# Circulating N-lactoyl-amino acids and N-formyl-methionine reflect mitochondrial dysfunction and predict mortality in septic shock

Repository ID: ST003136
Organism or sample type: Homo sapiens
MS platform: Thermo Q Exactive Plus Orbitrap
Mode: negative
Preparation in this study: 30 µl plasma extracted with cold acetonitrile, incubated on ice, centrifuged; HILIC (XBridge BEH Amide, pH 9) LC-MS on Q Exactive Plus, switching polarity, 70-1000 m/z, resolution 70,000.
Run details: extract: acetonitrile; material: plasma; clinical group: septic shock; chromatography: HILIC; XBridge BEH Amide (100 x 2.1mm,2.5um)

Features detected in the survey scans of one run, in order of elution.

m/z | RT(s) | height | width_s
258.044 | 153 | 6.9e5 | 9
451.159 | 153 | 6.4e5 | 21
391.137 | 153 | 5.8e5 | 19
341.124 | 153 | 4.2e5 | 12
129.056 | 153 | 4.1e5 | 19
123.045 | 153 | 3.8e5 | 12
512.269 | 153 | 3.7e5 | 7
240.034 | 153 | 3.7e5 | 12
169.123 | 153 | 3.5e5 | 22
369.399 | 153 | 3.3e5 | 15
224.039 | 153 | 2.7e5 | 9
469.227 | 153 | 2.6e5 | 7
313.002 | 153 | 2.5e5 | 14
280.029 | 153 | 2.4e5 | 6
185.046 | 153 | 2.1e5 | 13
153.019 | 153 | 1.9e5 | 11
185.013 | 153 | 1.8e5 | 13
213.086 | 153 | 1.8e5 | 8
117.929 | 153 | 1.8e5 | 12
97.030 | 153 | 1.7e5 | 14
145.087 | 153 | 1.6e5 | 8
236.971 | 153 | 1.5e5 | 17
283.191 | 153 | 1.5e5 | 17
657.332 | 153 | 1.5e5 | 11
203.129 | 153 | 1.4e5 | 15
283.167 | 153 | 1.4e5 | 8
227.129 | 153 | 1.4e5 | 12
191.002 | 153 | 1.3e5 | 12
473.141 | 153 | 1.3e5 | 11
259.969 | 153 | 1.3e5 | 13
125.900 | 153 | 1.3e5 | 22
226.055 | 153 | 1.2e5 | 9
210.063 | 153 | 1.1e5 | 5
241.108 | 153 | 1.1e5 | 13
143.083 | 153 | 1.1e5 | 9
195.115 | 153 | 9.9e4 | 9
261.044 | 153 | 9.1e4 | 27
314.144 | 153 | 8.9e4 | 14
119.050 | 153 | 8.5e4 | 15
180.067 | 153 | 7.9e4 | 7
284.971 | 153 | 7.8e4 | 14
111.009 | 153 | 7.3e4 | 7
186.114 | 153 | 6.8e4 | 7
211.061 | 154 | 1.2e6 | 11
236.093 | 154 | 1.1e6 | 11
225.077 | 154 | 8.0e5 | 11
165.056 | 154 | 7.6e5 | 11
155.002 | 154 | 7.5e5 | 63
175.025 | 154 | 5.7e5 | 12
471.242 | 154 | 5.5e5 | 11
157.087 | 154 | 5.4e5 | 12
369.187 | 154 | 5.0e5 | 21
139.007 | 154 | 3.7e5 | 13
150.002 | 154 | 3.6e5 | 9
369.118 | 154 | 3.5e5 | 15
562.139 | 154 | 3.4e5 | 12
172.958 | 154 | 3.2e5 | 9
194.028 | 154 | 3.2e5 | 12
185.118 | 154 | 3.0e5 | 11
145.051 | 154 | 2.8e5 | 9
266.013 | 154 | 2.7e5 | 11
175.098 | 154 | 2.6e5 | 12
285.007 | 154 | 2.5e5 | 14
184.000 | 154 | 2.4e5 | 8
164.072 | 154 | 2.4e5 | 13
181.087 | 154 | 2.3e5 | 9
157.051 | 154 | 2.3e5 | 21
173.046 | 154 | 2.0e5 | 17
197.082 | 154 | 1.8e5 | 13
141.019 | 154 | 1.8e5 | 12
295.112 | 154 | 1.8e5 | 8
159.066 | 154 | 1.6e5 | 12
76.970 | 154 | 1.5e5 | 12
197.046 | 154 | 1.4e5 | 12
293.176 | 154 | 1.4e5 | 13
214.109 | 154 | 1.2e5 | 11
224.079 | 154 | 1.2e5 | 7
106.059 | 154 | 1.2e5 | 19
229.039 | 154 | 1.2e5 | 7
594.246 | 154 | 1.0e5 | 14
139.040 | 154 | 9.3e4 | 55
127.999 | 154 | 9.1e4 | 8
227.093 | 154 | 9.0e4 | 7
535.205 | 154 | 8.3e4 | 5
331.140 | 154 | 8.1e4 | 7
148.077 | 154 | 8.0e4 | 8
333.065 | 154 | 7.9e4 | 6
216.124 | 154 | 7.8e4 | 8
271.166 | 154 | 7.7e4 | 11
102.020 | 154 | 7.5e4 | 12
153.056 | 154 | 7.3e4 | 11
374.070 | 154 | 7.2e4 | 16
94.981 | 155 | 1.2e6 | 9
288.620 | 155 | 7.6e5 | 9
75.009 | 155 | 6.2e5 | 9
328.162 | 155 | 6.1e5 | 8
119.017 | 155 | 4.4e5 | 19
138.986 | 155 | 4.2e5 | 11
232.029 | 155 | 4.0e5 | 11
103.015 | 155 | 4.0e5 | 7
108.022 | 155 | 3.5e5 | 12
368.915 | 155 | 3.3e5 | 22
209.046 | 155 | 3.1e5 | 11
265.108 | 155 | 2.9e5 | 9
196.044 | 155 | 1.6e5 | 9
196.062 | 155 | 1.6e5 | 11
161.056 | 155 | 1.4e5 | 13
263.078 | 155 | 1.3e5 | 8
241.083 | 155 | 1.3e5 | 11
271.028 | 155 | 1.0e5 | 7
263.059 | 155 | 1.0e5 | 28
220.976 | 155 | 9.4e4 | 14
143.071 | 155 | 9.4e4 | 35
79.957 | 155 | 9.1e4 | 8
315.018 | 155 | 8.1e4 | 17
275.104 | 155 | 8.0e4 | 9
310.112 | 155 | 7.9e4 | 17
177.092 | 155 | 7.8e4 | 15
189.077 | 155 | 7.7e4 | 18
140.010 | 155 | 7.3e4 | 9
247.082 | 155 | 6.8e4 | 13
389.091 | 156 | 1.3e6 | 12
170.082 | 156 | 1.3e6 | 11
259.028 | 156 | 1.0e6 | 13
305.161 | 156 | 1.0e6 | 12
223.061 | 156 | 9.2e5 | 11
311.071 | 156 | 7.0e5 | 23
103.004 | 156 | 5.9e5 | 24
317.124 | 156 | 5.0e5 | 12
202.109 | 156 | 5.0e5 | 11
92.291 | 156 | 4.8e5 | 18
189.113 | 156 | 3.8e5 | 9
343.140 | 156 | 3.7e5 | 20
227.056 | 156 | 3.7e5 | 11
777.274 | 156 | 3.4e5 | 27
201.113 | 156 | 3.2e5 | 12
143.035 | 156 | 3.2e5 | 13
222.023 | 156 | 3.1e5 | 12
230.013 | 156 | 2.9e5 | 11
303.055 | 156 | 2.8e5 | 11
427.198 | 156 | 2.8e5 | 26
297.007 | 156 | 2.7e5 | 14
194.126 | 156 | 2.7e5 | 37
313.039 | 156 | 2.6e5 | 11
195.066 | 156 | 2.5e5 | 11
275.023 | 156 | 2.5e5 | 18
511.219 | 156 | 2.3e5 | 12
383.136 | 156 | 2.3e5 | 9
196.007 | 156 | 2.0e5 | 11
325.130 | 156 | 1.9e5 | 9
327.097 | 156 | 1.7e5 | 9
270.044 | 156 | 1.7e5 | 13
88.004 | 156 | 1.7e5 | 11
269.140 | 156 | 1.7e5 | 18
158.950 | 156 | 1.5e5 | 11
315.042 | 156 | 1.5e5 | 12
260.096 | 156 | 1.5e5 | 8
381.119 | 156 | 1.4e5 | 12
198.023 | 156 | 1.4e5 | 13
257.013 | 156 | 1.4e5 | 17
291.091 | 156 | 1.4e5 | 12
299.023 | 156 | 1.3e5 | 12
497.276 | 156 | 1.3e5 | 13
167.108 | 156 | 1.3e5 | 15
337.130 | 156 | 1.2e5 | 17
466.253 | 156 | 1.2e5 | 17
344.060 | 156 | 1.1e5 | 18
114.056 | 156 | 1.1e5 | 11
347.044 | 156 | 1.1e5 | 14
265.145 | 156 | 1.1e5 | 5
187.098 | 156 | 1.1e5 | 13
185.082 | 156 | 1.1e5 | 15
167.046 | 156 | 1.0e5 | 12
115.945 | 156 | 1.0e5 | 8
570.342 | 156 | 1.0e5 | 28
413.182 | 156 | 1.0e5 | 22
215.056 | 156 | 1.0e5 | 11
465.143 | 156 | 1.0e5 | 8
341.034 | 156 | 9.9e4 | 11
173.082 | 156 | 9.6e4 | 18
169.087 | 156 | 9.6e4 | 15
99.045 | 156 | 9.3e4 | 29
154.051 | 156 | 9.2e4 | 11
453.180 | 156 | 9.1e4 | 11
365.125 | 156 | 9.1e4 | 20
127.077 | 156 | 9.1e4 | 8
195.030 | 156 | 8.9e4 | 11
307.068 | 156 | 8.9e4 | 7
212.002 | 156 | 8.9e4 | 7
92.542 | 156 | 8.5e4 | 15
284.268 | 156 | 6.9e4 | 15
292.980 | 156 | 6.3e4 | 5
303.018 | 156 | 6.1e4 | 18
331.176 | 157 | 1.2e6 | 11
162.023 | 157 | 1.1e6 | 9
128.035 | 157 | 8.2e5 | 15
737.303 | 157 | 6.4e5 | 17
180.034 | 157 | 6.3e5 | 11
246.091 | 157 | 3.9e5 | 9
123.009 | 157 | 3.1e5 | 12
187.061 | 157 | 3.1e5 | 14
325.050 | 157 | 3.1e5 | 13
166.051 | 157 | 3.0e5 | 11
285.207 | 157 | 2.9e5 | 14
429.214 | 157 | 2.6e5 | 14
172.098 | 157 | 2.2e5 | 11
578.225 | 157 | 2.2e5 | 14
392.085 | 157 | 2.0e5 | 12
131.035 | 157 | 1.8e5 | 11
291.018 | 157 | 1.6e5 | 28
454.162 | 157 | 1.5e5 | 6
289.998 | 157 | 1.4e5 | 14
82.260 | 157 | 1.3e5 | 17
341.081 | 157 | 1.3e5 | 7
116.051 | 157 | 1.3e5 | 7
218.031 | 157 | 1.3e5 | 17
499.292 | 157 | 1.2e5 | 13
199.061 | 157 | 1.2e5 | 13
164.035 | 157 | 1.2e5 | 11
179.071 | 157 | 1.2e5 | 13
514.284 | 157 | 1.1e5 | 7
180.030 | 157 | 1.1e5 | 15
274.987 | 157 | 1.0e5 | 26
213.077 | 157 | 1.0e5 | 24
226.080 | 157 | 1.0e5 | 6
323.114 | 157 | 1.0e5 | 12
197.015 | 157 | 9.8e4 | 9
84.046 | 157 | 9.6e4 | 12
199.007 | 157 | 9.6e4 | 9
116.063 | 157 | 8.7e4 | 9
158.046 | 157 | 8.6e4 | 13
334.062 | 157 | 8.2e4 | 6
317.107 | 157 | 7.7e4 | 8
118.059 | 158 | 8.9e5 | 5
369.175 | 158 | 8.1e5 | 12
491.194 | 158 | 6.2e5 | 8
352.104 | 158 | 5.7e5 | 17
270.992 | 158 | 5.3e5 | 13
637.238 | 158 | 3.2e5 | 12
203.083 | 158 | 3.0e5 | 9
582.139 | 158 | 2.6e5 | 11
199.098 | 158 | 2.5e5 | 13
312.127 | 158 | 2.3e5 | 17
112.004 | 158 | 2.3e5 | 9
267.075 | 158 | 2.2e5 | 6
369.077 | 158 | 2.0e5 | 17
114.020 | 158 | 1.8e5 | 25
330.996 | 158 | 1.7e5 | 11
369.229 | 158 | 1.4e5 | 17
95.014 | 158 | 1.3e5 | 13
200.986 | 158 | 1.3e5 | 13
599.262 | 158 | 1.2e5 | 6
201.103 | 158 | 1.2e5 | 7
183.066 | 158 | 1.2e5 | 11
151.024 | 158 | 1.2e5 | 12
301.003 | 158 | 1.1e5 | 15
169.051 | 158 | 1.0e5 | 13
345.018 | 158 | 9.8e4 | 22
547.204 | 158 | 9.5e4 | 8
313.093 | 158 | 8.0e4 | 12
564.232 | 158 | 7.8e4 | 7
161.082 | 160 | 4.5e5 | 15
219.124 | 160 | 4.1e5 | 9
323.019 | 160 | 3.0e5 | 13
281.070 | 160 | 2.8e5 | 9
92.023 | 160 | 1.7e5 | 22
72.993 | 160 | 1.7e5 | 7
778.277 | 160 | 1.6e5 | 33
638.192 | 160 | 1.5e5 | 21
137.036 | 160 | 1.5e5 | 9
171.066 | 160 | 1.3e5 | 17
122.976 | 160 | 1.0e5 | 33
272.060 | 160 | 1.0e5 | 7
327.018 | 160 | 8.0e4 | 22
139.004 | 160 | 7.9e4 | 8
82.149 | 161 | 8.0e5 | 7
210.044 | 161 | 5.6e5 | 20
267.091 | 161 | 2.0e5 | 16
82.148 | 161 | 2.0e5 | 27
579.230 | 161 | 1.7e5 | 13
191.108 | 161 | 1.4e5 | 33
112.986 | 161 | 1.1e5 | 34
695.214 | 161 | 1.1e5 | 13
273.008 | 161 | 9.6e4 | 17
355.092 | 161 | 8.4e4 | 14
90.047 | 161 | 7.8e4 | 15
213.017 | 161 | 7.8e4 | 9
244.038 | 161 | 7.0e4 | 7
87.018 | 161 | 5.1e4 | 14
73.030 | 162 | 6.5e5 | 24
195.049 | 162 | 4.9e5 | 22
222.041 | 162 | 2.9e5 | 13
87.006 | 162 | 2.5e5 | 8
120.012 | 162 | 1.5e5 | 19
408.133 | 162 | 1.3e5 | 11
155.035 | 162 | 1.3e5 | 20
122.061 | 162 | 1.1e5 | 14
289.002 | 162 | 1.1e5 | 17
283.067 | 162 | 1.0e5 | 8
98.967 | 162 | 7.9e4 | 5
127.897 | 162 | 5.5e4 | 11
155.071 | 162 | 5.4e4 | 9
762.304 | 163 | 7.4e5 | 31
133.051 | 163 | 4.9e5 | 5
165.092 | 163 | 4.5e5 | 21
82.261 | 163 | 3.3e5 | 24
246.992 | 163 | 3.0e5 | 38
185.068 | 163 | 2.8e5 | 11
369.388 | 163 | 2.0e5 | 15
564.209 | 163 | 1.7e5 | 11
90.016 | 163 | 1.7e5 | 18
482.163 | 163 | 1.5e5 | 11
407.146 | 163 | 1.2e5 | 13
318.101 | 163 | 1.2e5 | 13
125.036 | 163 | 1.1e5 | 13
223.071 | 163 | 9.8e4 | 8
167.066 | 163 | 9.8e4 | 29
82.372 | 163 | 8.2e4 | 7
233.104 | 163 | 7.8e4 | 9
84.592 | 163 | 7.1e4 | 21
480.157 | 163 | 6.7e4 | 14
177.041 | 163 | 6.1e4 | 8
531.208 | 164 | 6.2e5 | 9
469.081 | 164 | 5.6e5 | 31
639.314 | 164 | 3.8e5 | 28
140.047 | 164 | 3.2e5 | 12
71.050 | 164 | 1.5e5 | 33
142.062 | 164 | 1.4e5 | 11
659.384 | 164 | 7.5e4 | 13
216.034 | 164 | 6.0e4 | 5
197.022 | 166 | 6.1e5 | 9
363.076 | 166 | 5.6e5 | 21
126.067 | 166 | 2.4e5 | 9
199.019 | 166 | 2.3e5 | 11
627.241 | 166 | 1.1e5 | 14
283.987 | 166 | 8.8e4 | 18
136.052 | 166 | 5.1e4 | 24
479.153 | 167 | 2.1e5 | 13
257.078 | 167 | 2.1e5 | 12
227.087 | 167 | 1.9e5 | 14
197.007 | 167 | 1.3e5 | 15
200.017 | 167 | 1.1e5 | 18
835.412 | 167 | 9.2e4 | 14
308.071 | 167 | 7.3e4 | 27
368.208 | 167 | 6.7e4 | 15
205.035 | 168 | 2.8e5 | 11
204.051 | 168 | 2.7e5 | 15
532.212 | 168 | 1.9e5 | 11
210.088 | 168 | 1.9e5 | 11
470.083 | 168 | 1.6e5 | 24
118.041 | 168 | 1.3e5 | 52
515.188 | 168 | 1.2e5 | 22
125.024 | 168 | 1.0e5 | 38
224.041 | 168 | 6.5e4 | 9
134.061 | 169 | 1.1e6 | 4
249.062 | 169 | 7.1e5 | 9
73.030 | 169 | 5.7e5 | 36
252.072 | 169 | 5.3e5 | 8
279.108 | 169 | 2.5e5 | 9
207.051 | 169 | 2.1e5 | 9
169.012 | 169 | 1.5e5 | 22
473.167 | 169 | 9.1e4 | 9
156.013 | 169 | 6.2e4 | 9
90.022 | 170 | 1.3e5 | 8
163.061 | 170 | 1.2e5 | 11
99.009 | 171 | 1.3e6 | 18
340.104 | 171 | 8.2e5 | 7
143.108 | 171 | 6.8e5 | 20
133.051 | 171 | 6.0e5 | 8
144.045 | 171 | 4.3e5 | 7
566.210 | 171 | 3.5e5 | 12
369.175 | 171 | 3.5e5 | 21
135.064 | 171 | 3.5e5 | 5
613.240 | 171 | 2.5e5 | 21
196.047 | 171 | 2.1e5 | 12
234.081 | 171 | 1.2e5 | 26
172.022 | 171 | 1.0e5 | 20
349.243 | 171 | 7.3e4 | 13
638.242 | 171 | 6.5e4 | 14
242.985 | 171 | 6.5e4 | 31
489.177 | 171 | 6.1e4 | 8
187.007 | 171 | 5.9e4 | 9
244.075 | 171 | 5.5e4 | 16
84.029 | 171 | 5.2e4 | 25
119.035 | 173 | 4.6e5 | 46
119.060 | 173 | 1.8e5 | 22
291.059 | 173 | 1.5e5 | 11
106.041 | 173 | 8.2e4 | 29
216.067 | 173 | 5.3e4 | 11
209.069 | 174 | 4.0e5 | 21
100.004 | 174 | 3.2e5 | 29
142.066 | 174 | 2.4e5 | 30
117.060 | 174 | 1.8e5 | 21
178.022 | 174 | 1.2e5 | 19
229.002 | 174 | 9.4e4 | 20
296.114 | 174 | 9.2e4 | 12
159.077 | 174 | 6.8e4 | 7
227.129 | 174 | 6.0e4 | 18
274.039 | 174 | 5.6e4 | 18
424.152 | 175 | 9.3e5 | 11
